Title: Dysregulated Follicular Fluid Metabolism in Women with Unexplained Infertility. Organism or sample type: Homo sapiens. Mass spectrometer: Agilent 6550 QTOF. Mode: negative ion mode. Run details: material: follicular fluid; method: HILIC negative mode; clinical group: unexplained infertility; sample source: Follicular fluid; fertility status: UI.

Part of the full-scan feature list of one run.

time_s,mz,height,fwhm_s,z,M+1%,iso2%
182,691.120,1.9e4,23,1,32,-
182,543.192,1.4e4,79,1,29,48
182,291.029,7.8e3,29,-,-,-
182,323.087,6.1e3,43,-,-,-
186,129.017,3.2e4,52,1,6,-
186,325.180,1.5e4,57,-,-,-
186,439.167,1.1e4,113,1,23,41
186,159.027,6.4e3,63,-,-,-
186,789.279,6.0e3,49,1,46,42
191,311.164,1.6e4,47,1,20,8
191,431.186,7.7e3,72,1,24,-
195,207.026,2.2e4,28,1,10,-
195,369.168,1.7e4,23,1,20,-
195,738.938,1.1e4,28,1,18,-
195,163.037,6.3e3,33,-,-,-
195,126.902,5.3e3,37,-,-,-
200,445.122,7.7e4,27,1,21,35
200,409.145,6.0e4,31,1,18,-
200,279.035,3.7e4,27,1,12,36
200,165.016,2.6e4,33,1,9,-
200,121.027,2.3e4,38,1,9,-
200,243.058,2.0e4,31,1,10,-
200,329.229,1.7e4,82,1,19,-
200,245.040,1.6e4,22,-,-,-
200,361.121,8.5e3,22,1,22,-
200,297.148,6.7e3,43,1,28,-
200,227.029,5.9e3,27,-,-,-
200,555.157,5.5e3,33,1,26,-
200,449.115,5.5e3,68,1,26,-
204,327.213,1.0e4,42,1,20,-
209,177.037,7.3e4,28,1,6,2
209,539.219,1.0e4,59,1,30,41
209,878.640,8.9e3,38,1,54,43
209,567.292,7.0e3,32,1,37,-
209,527.126,6.7e3,38,1,32,-
209,437.150,6.2e3,44,-,-,-
209,343.075,5.1e3,48,-,-,-
213,229.044,1.9e4,29,-,-,-
213,343.207,1.3e4,54,1,18,-
213,239.073,8.0e3,29,-,-,-
213,135.029,7.1e3,34,-,-,-
213,231.041,7.0e3,29,-,-,-
219,183.026,1.3e4,74,1,11,-
219,469.085,7.9e3,35,1,23,-
219,623.182,6.4e3,59,-,-,-
219,124.988,6.0e3,30,-,-,-
223,111.006,2.0e4,39,-,-,-
223,143.032,1.3e4,30,-,-,-
223,187.021,1.2e4,35,-,-,-
223,349.065,1.1e4,39,1,17,-
223,317.059,1.0e4,30,-,-,-
223,217.014,5.9e3,35,-,-,-
223,425.185,5.0e3,26,1,24,36
229,435.122,8.8e3,45,1,28,-
229,515.181,5.1e3,40,1,28,47
235,110.973,5.8e4,26,-,-,-
235,415.111,2.2e4,41,1,26,35
235,688.941,1.0e4,26,-,-,-
235,195.807,9.2e3,134,-,-,-
235,383.348,6.4e3,45,1,24,-
235,351.079,6.0e3,30,-,-,-
239,369.127,6.7e4,31,1,16,31
239,287.086,4.7e4,31,1,10,32
239,197.804,1.1e4,134,-,-,-
239,169.013,8.6e3,45,-,-,-
239,199.801,5.4e3,134,-,-,-
245,248.969,3.2e5,157,1,2,-
245,759.161,1.5e4,25,1,38,43
245,461.103,5.9e3,70,1,28,-
245,315.044,5.8e3,36,-,-,-
250,847.635,1.6e4,52,-,-,-
250,399.343,1.1e4,25,1,31,-
250,195.026,1.0e4,36,-,-,-
250,413.358,8.5e3,25,1,24,-
250,845.621,7.3e3,52,1,56,-
250,427.373,5.1e3,25,-,-,-
254,108.899,2.2e4,26,-,-,-
254,110.896,1.7e4,26,-,-,-
254,128.007,1.5e4,32,-,-,-
254,112.983,1.2e4,26,-,-,-
254,258.760,7.0e3,20,-,-,-
254,855.650,5.6e3,32,1,60,-
259,297.115,1.9e4,36,1,10,-
259,857.666,1.4e4,26,1,48,22
259,391.098,7.4e3,71,-,-,-
259,352.749,5.8e3,17,-,-,-
259,350.751,5.2e3,17,-,-,-
265,118.928,2.3e4,26,-,-,-
265,747.557,1.8e4,21,1,42,15
265,288.847,1.3e4,31,-,-,-
265,276.820,1.1e4,21,-,-,-
265,698.620,1.0e4,21,-,-,-
265,360.780,1.0e4,21,-,-,-
265,120.925,9.3e3,35,-,-,-
265,362.778,8.7e3,21,-,-,-
265,530.699,8.6e3,21,-,-,-
265,278.817,8.4e3,21,-,-,-
265,614.659,8.0e3,21,-,-,-
265,528.702,7.1e3,21,-,-,-
265,612.662,6.2e3,21,-,-,-
265,446.739,5.7e3,16,-,-,-
265,772.552,5.6e3,16,-,-,-
265,687.536,5.3e3,26,-,-,-
265,549.248,5.2e3,21,-,-,-
271,128.957,9.9e4,25,1,2,7
271,379.156,7.9e4,25,1,17,4
271,296.878,6.6e4,25,-,-,-
271,380.838,4.8e4,25,-,-,-
271,548.759,2.6e4,25,-,-,-
271,464.799,2.4e4,25,-,-,-
271,286.849,2.4e4,31,-,-,-
271,632.720,2.2e4,25,-,-,-
271,370.809,1.9e4,31,-,-,-
271,706.651,1.6e4,21,-,-,-
271,212.917,1.6e4,25,-,-,-
271,538.731,1.4e4,21,-,-,-
271,622.690,1.4e4,21,-,-,-
271,298.876,1.4e4,25,-,-,-
271,708.649,1.3e4,25,-,-,-
271,792.609,1.2e4,15,-,-,-
271,382.836,1.2e4,25,-,-,-
271,718.679,1.2e4,20,-,-,-
271,624.689,1.2e4,21,-,-,-
271,540.728,1.2e4,21,-,-,-
271,790.612,1.2e4,15,-,-,-
271,454.770,1.1e4,21,-,-,-
271,550.757,1.1e4,25,-,-,-
271,372.807,1.1e4,31,-,-,-
271,634.718,1.1e4,20,-,-,-
271,876.571,9.0e3,20,-,-,-
271,466.797,8.9e3,25,-,-,-
271,753.195,8.4e3,21,-,-,-
271,456.768,8.1e3,21,-,-,-
271,182.042,7.7e3,21,-,-,-
271,696.623,7.6e3,21,-,-,-
271,782.581,7.0e3,21,-,-,-
271,874.572,7.0e3,25,-,-,-
271,960.531,6.4e3,15,-,-,-
271,710.647,6.1e3,21,-,-,-
271,780.582,5.9e3,21,-,-,-
275,431.093,7.8e4,20,1,19,-
275,716.680,1.8e4,25,-,-,-
275,800.641,1.4e4,20,-,-,-
275,802.639,9.3e3,20,-,-,-
275,884.601,8.9e3,20,-,-,-
275,318.996,7.1e3,20,-,-,-
275,886.599,6.6e3,20,-,-,-
275,588.323,6.1e3,20,-,-,-
280,723.186,2.2e5,18,1,34,8
280,564.324,2.8e4,18,1,27,-
280,568.354,2.6e4,18,1,27,-
280,361.088,2.0e4,18,2,36,-
280,566.339,1.9e4,18,1,28,-
280,759.161,1.8e4,18,1,39,-
280,761.146,1.8e4,18,1,40,-
280,624.284,1.7e4,21,1,32,-
280,504.303,1.6e4,18,1,28,-
280,455.207,1.4e4,18,-,-,-
280,508.334,1.3e4,18,1,27,-
280,506.318,9.8e3,18,-,-,-
280,554.295,9.4e3,18,-,-,-
280,558.323,9.4e3,24,-,-,-
280,708.244,8.8e3,18,1,30,-
280,614.255,7.6e3,21,-,-,-
280,556.305,7.3e3,18,-,-,-
280,445.177,5.2e3,18,-,-,-
285,540.325,1.5e5,17,1,23,5
285,480.304,8.3e4,17,1,22,4
285,530.295,4.7e4,21,1,27,30
285,137.021,1.5e4,18,-,-,-
292,221.062,1.4e4,24,-,-,-
292,793.506,7.4e3,13,1,48,-
293,221.042,8.7e3,72,-,-,-
293,523.211,7.8e3,17,1,32,-
293,593.123,6.9e3,56,1,30,16
293,551.263,6.6e3,15,1,29,-
297,537.190,5.3e3,15,1,26,-
299,461.160,8.2e3,13,1,22,-
303,433.108,5.4e3,15,1,27,-
305,361.088,7.5e3,16,1,28,-
305,447.087,6.4e3,12,1,23,-
305,129.053,5.3e3,10,-,-,-
305,283.099,5.2e3,16,-,-,-
308,451.213,1.7e4,12,1,24,-
308,441.184,9.6e3,13,-,-,-
308,147.063,8.8e3,9,-,-,-
312,227.089,9.0e3,10,-,-,-
312,207.047,8.9e3,15,-,-,-
314,337.091,8.4e3,21,-,-,-
314,245.041,8.0e3,28,-,-,-
317,239.052,2.8e4,11,-,-,-
317,521.196,1.6e4,13,1,28,-
317,557.173,8.8e3,13,1,31,29
317,441.114,8.7e3,21,1,24,-
320,311.112,3.5e5,18,1,9,2
320,151.058,9.3e4,16,1,6,-
320,310.115,6.4e4,18,-,-,-
320,607.161,8.4e3,12,-,-,-
320,187.034,8.3e3,13,-,-,-
320,455.095,8.1e3,16,-,-,-
320,452.272,5.8e3,9,-,-,-
326,577.150,1.2e5,13,1,23,6
326,885.542,3.4e4,13,1,48,20
326,613.126,3.1e4,13,1,31,36
326,371.114,7.5e3,21,1,21,71
326,269.042,7.2e3,17,-,-,-
326,249.075,6.4e3,28,-,-,-
326,177.052,5.9e3,30,-,-,-
330,339.106,8.4e4,15,-,-,-
330,197.804,2.6e4,19,-,-,-
330,195.808,2.0e4,19,-,-,-
330,338.109,1.7e4,15,-,-,-
330,199.801,1.2e4,16,-,-,-
330,447.088,8.3e3,15,-,-,-
330,835.525,7.1e3,15,-,-,-
330,861.541,7.1e3,13,1,45,-
330,160.839,6.4e3,19,-,-,-
333,333.095,2.8e4,23,-,-,-
333,361.090,2.3e4,15,-,-,-
333,411.102,1.8e4,15,-,-,-
333,242.063,9.4e3,18,-,-,-
333,183.090,7.3e3,10,-,-,-
333,413.099,6.0e3,10,-,-,-
337,173.043,2.1e5,13,1,7,-
337,353.104,1.2e4,13,-,-,-
337,229.095,1.1e4,13,-,-,-
341,112.983,7.4e3,20,-,-,-
341,269.084,6.6e3,20,-,-,-
344,133.048,3.3e4,14,-,-,-
344,113.022,1.5e4,20,1,9,9
344,751.404,1.2e4,10,1,40,-
344,255.047,5.1e3,25,-,-,-
347,215.029,1.6e5,25,1,6,31
347,179.053,4.0e4,20,1,7,-
347,409.076,1.4e4,10,-,-,-
347,161.042,1.0e4,25,-,-,-
347,233.044,7.4e3,16,-,-,-
347,143.032,5.2e3,25,-,-,-
347,277.069,5.1e3,37,-,-,-
351,367.102,3.8e5,14,1,11,3
351,366.104,7.7e4,14,-,-,-
353,191.016,1.9e4,14,-,-,-
353,419.127,1.2e4,14,-,-,-
353,389.118,7.5e3,23,-,-,-
353,159.027,6.4e3,16,-,-,-
358,397.111,2.2e4,19,1,22,28
358,170.994,1.3e4,15,-,-,-
358,411.101,1.2e4,30,-,-,-
358,396.114,5.1e3,19,-,-,-
360,303.081,2.1e4,22,-,-,-
360,197.804,1.2e4,16,-,-,-
360,267.104,9.5e3,22,-,-,-
360,195.808,9.2e3,16,-,-,-
360,256.056,8.8e3,19,-,-,-
360,361.218,7.0e3,16,-,-,-
360,313.109,6.4e3,34,-,-,-
365,245.039,4.1e4,31,1,8,34
365,209.063,1.2e4,25,-,-,-
365,397.166,8.9e3,28,1,19,-
365,205.032,5.0e3,24,-,-,-
370,459.124,3.6e4,18,1,27,6
370,265.052,3.1e4,117,1,11,-
370,219.042,3.1e4,18,-,-,-
370,381.090,2.1e4,18,-,-,-
370,119.033,1.7e4,35,-,-,-
370,370.130,1.3e4,18,-,-,-
370,101.022,1.1e4,41,-,-,-
370,163.058,9.6e3,13,-,-,-
370,383.090,8.5e3,18,-,-,-
370,443.152,8.1e3,23,1,22,-
375,170.994,2.2e5,15,-,-,-
378,361.050,1.9e4,19,1,12,32
378,143.032,5.8e3,28,-,-,-
378,177.037,5.0e3,33,-,-,-
385,289.066,6.4e5,19,1,9,30
385,253.090,4.0e5,19,1,8,2
385,299.095,2.5e5,19,1,10,2
385,124.989,7.9e4,19,-,-,-
385,305.060,2.3e4,34,1,10,33
385,441.137,1.7e4,28,-,-,-
385,161.042,1.2e4,24,-,-,-
385,173.006,1.0e4,264,-,-,-
389,333.091,1.4e5,20,1,9,28
389,297.115,5.0e4,20,-,-,-
389,375.065,2.6e4,20,-,-,-
389,515.173,2.3e4,15,-,-,-
389,405.111,1.6e4,20,-,-,-
389,389.044,1.5e4,33,1,15,-
389,303.044,8.3e3,20,-,-,-
389,343.119,7.3e3,20,-,-,-
389,339.088,6.9e3,20,-,-,-
389,415.139,6.3e3,20,-,-,-
393,211.079,2.0e5,19,1,7,-
393,249.052,2.8e4,23,-,-,-
393,525.132,1.8e4,15,1,22,-
393,346.086,7.7e3,25,-,-,-
393,193.067,6.7e3,19,-,-,-
398,597.176,1.1e5,15,1,24,-
398,449.136,1.5e4,30,1,17,30
398,531.177,1.2e4,24,-,-,-
398,201.004,9.9e3,28,-,-,-
398,541.206,9.7e3,23,-,-,-
398,459.157,8.6e3,23,1,18,-
398,413.160,5.4e3,33,-,-,-
403,275.050,6.1e4,19,1,9,32
403,347.070,4.6e4,29,1,14,-
403,335.071,3.7e4,15,-,-,-
403,191.016,2.4e4,52,1,7,-
403,337.069,1.3e4,15,-,-,-
403,239.073,9.7e3,19,-,-,-
403,149.042,8.9e3,24,-,-,-
403,507.141,5.7e3,33,1,22,-
403,133.047,5.4e3,29,-,-,-
408,319.076,2.6e5,19,1,9,28
408,283.099,1.1e5,19,1,10,-
408,391.095,4.2e4,24,1,14,-
408,225.062,3.3e4,107,1,13,-
408,329.104,3.3e4,19,1,14,-
408,363.098,2.6e4,19,-,-,-
408,376.096,2.4e4,19,-,-,-
408,463.081,1.8e4,24,-,-,-
408,355.119,1.7e4,19,1,13,-
408,130.084,1.6e4,19,-,-,-
408,401.125,1.5e4,19,-,-,-
408,235.078,1.4e4,29,1,12,-
408,292.135,9.3e3,19,1,13,-
408,327.124,6.4e3,14,-,-,-
413,241.089,3.2e4,19,-,-,-
413,361.086,2.5e4,44,1,14,-
413,385.129,5.7e3,39,-,-,-
417,341.105,5.5e5,14,1,12,-
417,387.110,2.6e5,14,1,12,-
422,377.081,1.7e6,19,1,13,29
422,179.053,4.7e4,24,1,3,-
422,479.147,4.2e4,24,1,18,30
422,719.193,1.9e4,14,-,-,-
422,215.028,1.6e4,19,-,-,-
422,421.105,1.5e4,34,1,13,-
422,367.082,1.2e4,38,-,-,-
422,173.090,7.4e3,14,-,-,-
422,431.134,5.3e3,34,1,22,-
427,365.081,7.8e4,19,-,-,-
427,491.134,5.8e4,15,1,19,6
427,161.042,2.0e4,24,1,8,-
427,116.069,1.1e4,24,-,-,-
427,278.120,6.6e3,24,-,-,-
432,349.086,1.9e5,15,1,11,31
432,313.109,6.6e4,19,1,11,2
432,359.113,1.1e4,24,-,-,-
437,407.090,1.5e4,28,1,13,37
437,465.130,1.2e4,25,1,17,-
437,619.159,9.5e3,15,-,-,-
442,387.109,2.0e5,19,-,-,-
442,305.060,2.3e4,19,-,-,-
442,719.193,1.5e4,19,-,-,-
442,307.057,7.7e3,23,-,-,-
442,721.193,5.4e3,15,-,-,-
447,381.093,6.0e4,19,1,11,-
447,343.119,4.7e4,19,1,13,-
447,393.075,9.8e3,34,1,15,-
447,397.088,9.3e3,19,-,-,-
450,467.111,2.0e4,19,-,-,-
450,181.073,2.0e4,59,1,14,-
450,495.141,1.4e4,19,1,18,-
450,469.109,7.2e3,25,-,-,-
450,221.062,5.3e3,34,-,-,-
456,451.117,1.9e5,19,1,13,30
456,415.140,5.6e4,44,1,16,4
456,461.145,2.8e4,39,1,19,4
461,188.053,2.3e4,44,1,10,-
461,593.140,1.8e4,16,-,-,-
461,509.120,1.6e4,31,1,18,-
461,409.105,1.2e4,16,-,-,-
461,250.088,5.5e3,27,-,-,-
466,481.126,2.2e4,22,1,18,-
466,264.104,1.2e4,22,-,-,-
466,345.223,1.0e4,50,1,20,-
466,102.053,7.7e3,30,-,-,-
466,445.149,5.8e3,36,-,-,-
466,174.074,5.3e3,22,-,-,-
466,497.123,5.1e3,17,-,-,-
472,325.102,1.2e4,31,1,15,-
477,539.132,1.5e5,30,1,16,33
477,111.006,3.1e4,296,-,-,-
477,549.160,2.6e4,20,1,20,7
477,503.155,2.2e4,25,1,23,-
477,134.891,7.6e3,277,-,-,-
477,555.126,6.4e3,25,1,24,42
477,445.108,6.2e3,30,1,26,-
477,485.158,5.7e3,202,-,-,-
481,218.099,3.0e4,25,1,12,-
481,511.135,1.4e4,25,1,23,33
481,331.066,5.2e3,77,-,-,-
486,291.086,1.2e5,38,1,12,6
486,136.988,7.3e3,47,-,-,-
491,248.968,3.0e4,203,-,-,-
491,192.047,1.2e4,18,1,15,-
491,205.031,1.2e4,68,1,12,-
491,186.073,9.9e3,32,-,-,-
491,447.087,9.7e3,197,1,25,-
